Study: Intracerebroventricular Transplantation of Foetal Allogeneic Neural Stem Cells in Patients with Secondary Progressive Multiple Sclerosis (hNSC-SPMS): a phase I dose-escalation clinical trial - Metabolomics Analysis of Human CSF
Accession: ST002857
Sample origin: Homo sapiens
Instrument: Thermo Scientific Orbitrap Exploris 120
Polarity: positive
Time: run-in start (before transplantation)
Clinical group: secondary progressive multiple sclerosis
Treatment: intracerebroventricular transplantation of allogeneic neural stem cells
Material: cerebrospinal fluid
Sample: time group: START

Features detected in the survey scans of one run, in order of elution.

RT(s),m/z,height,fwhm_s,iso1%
230,127.9722,1.8e5,4,-
230,261.8896,1.7e5,3,-
230,166.0041,1.5e5,2,-
230,405.8245,1.3e5,2,-
230,119.5174,1.3e5,2,-
230,222.0324,1.2e5,2,-
230,179.9918,9.5e4,3,-
230,125.5296,4.6e5,4,-
230,165.9829,3.7e5,5,-
230,164.9938,2.9e5,2,-
230,193.5040,2.6e5,4,-
230,251.9346,2.4e5,4,-
230,247.4678,1.9e5,4,-
230,252.4597,1.7e5,3,-
230,109.5158,1.5e5,3,-
230,121.0649,1.5e5,3,-
230,157.0059,1.1e5,2,-
231,140.9513,2.5e5,5,-
231,96.0110,2.5e5,2,-
231,133.0330,1.5e5,2,-
231,138.9801,1.4e5,3,-
231,108.0231,4.8e5,6,-
231,96.5150,3.7e5,2,-
231,117.0260,2.1e5,4,-
231,113.0295,1.7e5,2,-
231,202.5092,1.4e5,3,-
231,110.0087,3.8e5,4,-
231,125.9643,3.4e5,3,-
231,150.9958,3.3e5,5,-
231,594.1586,3.2e5,6,53
231,562.1288,2.2e5,3,-
231,196.9937,1.9e5,4,-
231,84.0809,1.5e5,2,-
231,150.9881,1.5e5,4,-
231,298.0820,1.3e5,2,-
231,304.8937,1.3e5,2,-
231,160.9644,1.3e5,2,-
231,115.5222,9.9e4,2,-
231,150.0142,2.8e5,13,-
231,249.9390,2.0e5,4,-
231,130.1591,1.2e5,3,-
232,147.0309,7.4e5,7,-
232,89.0109,2.9e5,5,-
232,193.9890,2.4e5,5,-
232,132.0037,2.3e5,11,-
232,182.9619,2.0e5,6,-
232,129.9791,1.9e5,5,-
232,101.0118,1.9e5,3,-
232,138.4800,3.5e5,3,-
232,191.0012,2.2e5,5,-
232,83.0605,2.0e5,17,-
232,327.2531,1.2e5,2,-
232,555.1764,3.0e5,39,-
232,203.0811,2.1e5,5,-
232,155.9746,1.7e5,5,-
232,668.1775,1.5e5,12,-
233,466.1280,1.6e5,3,-
233,756.4951,3.0e5,2,-
233,890.5142,2.2e5,2,-
233,934.5529,1.6e5,4,-
233,891.6468,4.3e5,3,-
233,890.6453,2.9e5,2,-
233,890.3794,2.6e5,2,-
233,140.0683,2.3e5,12,-
233,330.1629,1.5e5,4,-
233,891.4458,5.3e5,2,91
233,835.9183,5.0e5,2,-
233,954.1930,2.8e5,3,-
233,756.6873,1.3e5,1,-
233,277.8601,1.2e5,3,-
234,836.0223,3.0e5,4,-
234,882.3008,2.9e5,3,-
234,955.1209,2.8e5,2,-
234,891.5126,2.8e5,4,84
234,181.9959,2.5e5,3,-
234,953.9750,2.2e5,2,-
234,835.0452,1.5e5,2,-
234,722.2478,1.3e5,3,-
234,174.9534,4.8e5,3,-
234,794.2206,2.9e5,3,-
234,955.3357,2.8e5,5,-
234,954.0491,2.6e5,5,-
234,131.9299,2.6e5,2,-
234,934.1398,2.5e5,3,-
234,835.8108,2.2e5,1,-
234,890.5809,2.1e5,4,-
234,882.6897,2.0e5,2,-
234,213.9830,1.7e5,2,-
234,834.9820,1.6e5,2,-
234,110.0089,1.4e5,3,-
234,794.3211,5.3e5,2,-
234,882.4110,4.0e5,3,-
234,318.8867,3.5e5,5,-
234,882.3550,3.4e5,4,-
234,835.9816,3.2e5,3,-
234,794.4212,2.5e5,3,-
234,934.1995,2.5e5,4,-
234,173.0301,4.2e5,14,-
234,891.5795,3.3e5,2,-
234,722.1115,2.9e5,2,-
